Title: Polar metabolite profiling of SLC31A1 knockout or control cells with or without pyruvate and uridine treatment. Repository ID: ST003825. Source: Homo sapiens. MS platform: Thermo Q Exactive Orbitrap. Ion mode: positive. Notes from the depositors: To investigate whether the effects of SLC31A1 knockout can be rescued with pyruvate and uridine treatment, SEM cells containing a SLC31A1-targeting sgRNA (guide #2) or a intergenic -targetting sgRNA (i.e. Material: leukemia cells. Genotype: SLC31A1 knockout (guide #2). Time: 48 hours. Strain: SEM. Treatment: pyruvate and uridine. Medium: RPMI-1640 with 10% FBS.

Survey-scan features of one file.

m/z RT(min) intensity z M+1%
221.113 7.26 1.8e6 1 10
382.133 7.26 1.0e6 - -
230.066 7.26 6.9e5 1 15
118.086 7.28 1.3e6 - -
285.057 7.28 9.7e5 1 12
115.039 7.28 6.1e5 - -
192.108 7.31 7.4e6 - -
165.054 7.31 1.8e6 1 9
145.099 7.31 1.6e6 - -
444.148 7.31 6.1e5 1 21
123.044 7.31 4.8e5 1 11
182.081 7.33 7.0e6 1 9
136.076 7.33 2.0e6 1 9
174.085 7.33 1.8e6 - -
130.067 7.33 6.7e5 - -
454.176 7.33 5.7e5 - -
256.093 7.36 1.2e7 1 12
102.055 7.36 2.9e6 - -
189.087 7.36 1.9e6 1 9
212.103 7.36 1.1e6 1 10
171.076 7.36 8.8e5 1 8
118.086 7.38 1.1e6 - -
262.092 7.38 9.1e5 - -
83.060 7.41 1.1e6 - -
206.102 7.43 5.1e5 1 14
156.029 7.58 8.6e5 - -
120.065 7.61 1.0e7 - -
162.112 7.61 5.7e6 1 9
118.086 7.61 1.3e6 - -
274.103 7.63 2.0e6 1 12
201.087 7.63 9.5e5 1 8
146.117 7.66 2.5e6 1 6
329.060 7.66 8.1e5 1 12
375.090 7.74 7.9e5 1 17
249.108 7.79 2.5e6 1 10
252.107 7.83 8.0e5 - -
276.071 7.83 7.9e5 - -
167.045 7.83 7.3e5 - -
203.066 7.86 4.8e6 1 7
185.056 7.86 1.7e6 1 9
175.108 7.86 1.5e6 1 6
137.035 7.86 6.2e5 - -
322.076 7.86 5.5e5 - -
248.076 7.86 5.3e5 - -
243.047 7.86 4.4e5 - -
214.071 7.88 1.9e6 1 10
104.071 7.88 8.5e5 - -
166.053 7.91 4.8e6 1 6
198.089 7.91 6.6e5 - -
172.067 7.91 6.0e5 - -
84.044 7.91 4.8e5 - -
247.092 7.93 1.3e6 - -
472.109 7.93 4.8e5 1 17
298.093 7.93 4.7e5 - -
385.127 7.93 4.5e5 1 19
232.081 7.96 5.1e6 1 10
215.055 7.96 1.4e6 - -
323.011 7.96 1.1e6 - -
319.004 7.96 6.1e5 1 13
167.034 7.96 5.3e5 - -
303.048 7.96 4.8e5 - -
247.057 8.01 5.7e6 1 7
438.099 8.01 1.4e6 1 15
713.061 8.01 1.2e6 - -
269.039 8.01 1.1e6 - -
155.045 8.01 9.2e5 - -
711.064 8.01 9.2e5 - -
715.058 8.01 9.1e5 - -
202.035 8.01 6.5e5 - -
392.117 8.01 4.4e5 - -
192.050 8.03 6.0e7 1 7
236.076 8.03 1.0e6 1 9
397.072 8.03 8.9e5 1 17
217.082 8.03 8.8e5 - -
357.080 8.03 8.2e5 1 20
717.055 8.03 5.4e5 - -
709.067 8.03 5.2e5 - -
174.040 8.06 1.0e6 1 8
212.095 8.08 2.4e6 - -
191.066 8.08 8.7e5 - -
173.056 8.08 5.1e5 - -
250.092 8.11 5.1e6 1 9
294.081 8.11 1.5e6 - -
235.092 8.11 7.2e5 1 11
166.071 8.11 5.5e5 - -
319.076 8.13 1.2e6 1 11
220.081 8.16 6.5e5 1 9
141.999 8.23 6.2e5 - -
302.097 8.23 5.0e5 1 16
277.102 8.26 6.2e5 1 14
332.074 8.26 5.2e5 - -
291.068 8.28 5.2e5 - -
178.071 8.31 8.5e5 1 7
247.140 8.31 6.2e5 1 9
203.103 8.36 4.2e6 - -
222.097 8.36 3.6e6 1 8
219.097 8.36 3.3e6 1 8
265.103 8.36 3.1e6 - -
231.097 8.36 2.7e6 1 11
204.086 8.36 1.5e6 1 9
266.087 8.36 1.3e6 1 9
201.087 8.36 1.2e6 - -
213.087 8.36 6.3e5 - -
173.092 8.36 4.4e5 - -
415.083 8.38 6.8e5 1 16
233.077 8.41 2.2e6 1 7
215.066 8.41 5.3e5 - -
120.065 8.43 1.5e7 1 4
185.092 8.43 6.2e6 1 8
104.107 8.43 3.1e6 - -
292.113 8.43 5.4e5 - -
125.076 8.46 3.3e6 - -
192.087 8.46 2.2e6 1 8
74.060 8.46 1.0e6 - -
132.070 8.48 4.4e5 - -
86.060 8.51 1.6e6 1 5
132.066 8.53 7.8e7 1 6
165.088 8.53 1.4e7 - -
156.077 8.53 1.2e7 1 7
118.079 8.53 1.6e6 - -
90.055 8.53 1.2e6 - -
164.085 8.53 6.0e5 - -
114.055 8.53 5.4e5 - -
110.071 8.53 5.0e5 - -
355.067 8.56 6.4e5 1 12
441.161 8.58 1.6e7 1 20
132.076 8.61 1.5e7 1 5
90.055 8.63 9.7e6 - -
666.129 8.63 4.9e5 1 29
258.110 8.68 9.5e7 1 9
86.060 8.68 7.8e5 - -
184.073 8.68 7.2e5 - -
90.055 8.71 1.2e7 1 3
94.062 8.71 1.4e6 - -
129.066 8.71 8.8e5 - -
430.107 8.71 5.5e5 1 22
125.000 8.71 5.0e5 - -
280.102 8.71 4.4e5 - -
345.055 8.73 1.1e6 1 13
166.071 8.73 7.3e5 - -
322.076 8.73 6.6e5 - -
357.080 8.73 5.4e5 - -
167.048 8.76 1.0e6 - -
278.086 8.76 7.9e5 - -
437.091 8.76 6.5e5 1 19
126.022 8.78 2.2e7 1 2
251.036 8.78 1.2e6 - -
323.094 8.78 8.5e5 - -
204.044 8.78 4.6e5 - -
333.085 8.80 2.7e7 1 12
293.097 8.80 3.7e6 1 13
336.089 8.80 2.3e6 - -
378.082 8.80 1.6e6 - -
174.040 8.80 7.9e5 - -
210.061 8.80 6.9e5 - -
361.056 8.83 3.7e6 1 14
266.087 8.83 2.7e6 1 11
110.027 8.83 1.8e6 - -
265.103 8.83 9.9e5 1 10
141.018 8.83 6.2e5 - -
291.082 8.83 4.9e5 - -
177.039 8.85 3.4e6 1 6
383.037 8.85 1.3e6 1 17
360.060 8.85 1.0e6 - -
426.046 8.85 9.9e5 1 13
236.076 8.85 4.8e5 - -
348.069 8.88 8.6e7 1 10
170.058 8.88 2.5e7 1 5
136.061 8.88 5.1e6 1 6
232.081 8.88 1.8e6 1 10
194.066 8.88 8.0e5 - -
97.028 8.88 7.0e5 - -
129.018 8.88 6.2e5 - -
171.076 8.90 6.5e6 - -
233.077 8.90 2.3e6 1 9
130.044 8.90 5.1e5 - -
209.077 8.93 9.2e5 1 12
532.088 8.93 4.5e5 1 21
130.046 8.95 9.8e5 - -
146.092 8.95 7.5e5 - -
276.071 8.95 6.7e5 - -
433.093 8.95 5.5e5 1 23
130.010 8.95 5.4e5 - -
131.053 8.98 1.0e7 1 10
130.050 9.00 1.8e8 1 0
147.076 9.00 1.4e8 1 0
171.076 9.00 9.5e6 1 8
148.080 9.00 8.0e6 1 2
664.113 9.00 6.9e6 1 25
101.071 9.00 1.8e6 1 5
148.073 9.00 1.2e6 - -
87.055 9.03 1.7e6 - -
342.101 9.03 7.3e5 1 15
123.055 9.03 4.4e5 - -
84.044 9.05 6.9e6 - -
393.101 9.05 3.8e6 1 18
133.061 9.08 4.1e7 1 5
104.107 9.08 4.8e6 1 5
263.087 9.08 2.8e6 1 10
87.055 9.08 2.5e6 - -
